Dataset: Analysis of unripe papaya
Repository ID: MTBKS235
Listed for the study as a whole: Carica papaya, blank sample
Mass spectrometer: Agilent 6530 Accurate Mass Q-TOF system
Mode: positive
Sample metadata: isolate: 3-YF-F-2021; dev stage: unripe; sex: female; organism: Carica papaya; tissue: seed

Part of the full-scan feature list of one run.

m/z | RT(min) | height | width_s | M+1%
240.131 | 32.50 | 1.5e3 | 15 | -
279.287 | 32.51 | 2.4e3 | 2 | -
149.119 | 32.51 | 1.2e3 | 4 | -
57.070 | 32.51 | 2.0e3 | 6 | -
226.096 | 32.53 | 3.0e3 | 6 | -
278.246 | 32.54 | 2.6e3 | 4 | -
424.356 | 32.54 | 1.2e3 | 3 | -
207.159 | 32.56 | 1.2e3 | 6 | -
463.340 | 32.56 | 1.8e3 | 7 | -
368.422 | 32.56 | 1.2e3 | 19 | -
117.091 | 32.57 | 1.4e3 | 24 | -
270.168 | 32.57 | 1.3e3 | 7 | -
172.097 | 32.57 | 1.9e3 | 6 | -
297.240 | 32.60 | 3.2e3 | 12 | 27
302.145 | 32.61 | 1.5e3 | 2 | -
449.325 | 32.62 | 1.3e3 | 3 | -
302.142 | 32.62 | 1.8e3 | 5 | -
324.216 | 32.63 | 1.2e3 | 7 | -
121.030 | 32.63 | 2.6e3 | 5 | -
284.328 | 32.63 | 1.2e3 | 18 | -
340.391 | 32.64 | 3.0e3 | 25 | -
59.059 | 32.64 | 2.7e3 | 13 | -
280.293 | 32.64 | 1.8e3 | 2 | -
424.358 | 32.64 | 1.5e3 | 18 | -
579.288 | 32.64 | 1.3e3 | 5 | 39
679.318 | 32.65 | 1.5e3 | 5 | -
441.325 | 32.68 | 1.8e3 | 11 | 54
130.049 | 32.70 | 1.4e3 | 22 | -
193.144 | 32.71 | 1.2e3 | 7 | -
405.295 | 32.71 | 1.2e3 | 7 | -
207.160 | 32.71 | 1.1e3 | 15 | -
321.164 | 32.74 | 2.5e3 | 7 | -
368.422 | 32.75 | 1.2e3 | 7 | -
230.246 | 32.75 | 1.2e3 | 11 | -
164.077 | 32.76 | 1.1e3 | 10 | -
273.183 | 32.77 | 1.8e3 | 7 | -
380.333 | 32.80 | 1.3e3 | 23 | -
59.057 | 32.80 | 1.7e3 | 12 | -
452.319 | 32.83 | 2.0e3 | 11 | -
228.195 | 32.83 | 2.5e3 | 25 | -
130.050 | 32.84 | 1.5e3 | 8 | -
240.129 | 32.84 | 1.3e3 | 4 | -
117.090 | 32.85 | 1.3e3 | 11 | -
297.240 | 32.88 | 2.1e3 | 10 | -
172.096 | 32.90 | 2.0e3 | 18 | -
475.301 | 32.90 | 2.1e3 | 2 | -
270.171 | 32.91 | 1.2e3 | 2 | -
506.337 | 32.92 | 1.1e3 | 9 | -
59.054 | 32.93 | 1.3e3 | 3 | -
427.312 | 32.93 | 1.2e3 | 15 | -
475.296 | 32.93 | 2.7e3 | 6 | -
401.377 | 32.94 | 1.2e3 | 7 | -
205.138 | 32.94 | 1.2e3 | 5 | -
493.335 | 32.95 | 1.4e3 | 5 | -
492.321 | 32.95 | 3.1e3 | 6 | -
476.301 | 32.95 | 1.2e3 | 6 | -
556.448 | 32.96 | 1.2e3 | 10 | 49
240.131 | 32.97 | 1.3e3 | 12 | -
324.286 | 32.98 | 2.4e3 | 7 | -
722.336 | 32.98 | 2.0e3 | 5 | 84
368.418 | 32.99 | 1.4e3 | 1 | -
432.308 | 33.00 | 1.6e3 | 6 | -
459.325 | 33.00 | 1.2e3 | 1 | -
337.213 | 33.00 | 2.9e3 | 5 | -
732.540 | 33.01 | 1.4e3 | 8 | -
450.352 | 33.02 | 1.3e3 | 8 | 46
172.096 | 33.05 | 2.0e3 | 6 | -
115.078 | 33.07 | 1.1e3 | 10 | -
400.373 | 33.07 | 1.1e3 | 5 | -
244.189 | 33.09 | 1.3e3 | 13 | -
297.241 | 33.10 | 1.1e3 | 4 | -
270.168 | 33.11 | 1.5e3 | 7 | -
117.091 | 33.11 | 1.3e3 | 22 | -
205.136 | 33.11 | 1.2e3 | 6 | -
130.048 | 33.13 | 1.7e3 | 1 | -
452.320 | 33.14 | 2.2e3 | 55 | 34
228.194 | 33.15 | 2.5e3 | 3 | -
228.225 | 33.15 | 1.6e3 | 3 | -
688.512 | 33.17 | 1.8e3 | 9 | 56
405.297 | 33.17 | 1.4e3 | 30 | -
207.160 | 33.17 | 1.2e3 | 14 | -
158.080 | 33.17 | 1.2e3 | 5 | -
130.049 | 33.17 | 1.4e3 | 9 | -
144.980 | 33.17 | 1.3e3 | 5 | -
270.167 | 33.18 | 1.4e3 | 3 | -
130.051 | 33.20 | 1.2e3 | 4 | -
193.143 | 33.20 | 1.2e3 | 38 | -
172.096 | 33.21 | 1.9e3 | 21 | -
228.198 | 33.22 | 2.0e3 | 3 | -
270.169 | 33.22 | 1.4e3 | 3 | -
59.056 | 33.22 | 1.9e3 | 8 | -
205.137 | 33.23 | 1.3e3 | 2 | -
484.380 | 33.23 | 1.2e3 | 9 | -
441.312 | 33.23 | 1.2e3 | 3 | -
172.130 | 33.25 | 2.0e3 | 6 | -
240.129 | 33.25 | 1.3e3 | 13 | -
230.245 | 33.26 | 1.3e3 | 34 | -
304.293 | 33.26 | 1.3e3 | 3 | -
408.154 | 33.26 | 1.3e3 | 5 | -
449.327 | 33.27 | 1.3e3 | 7 | -
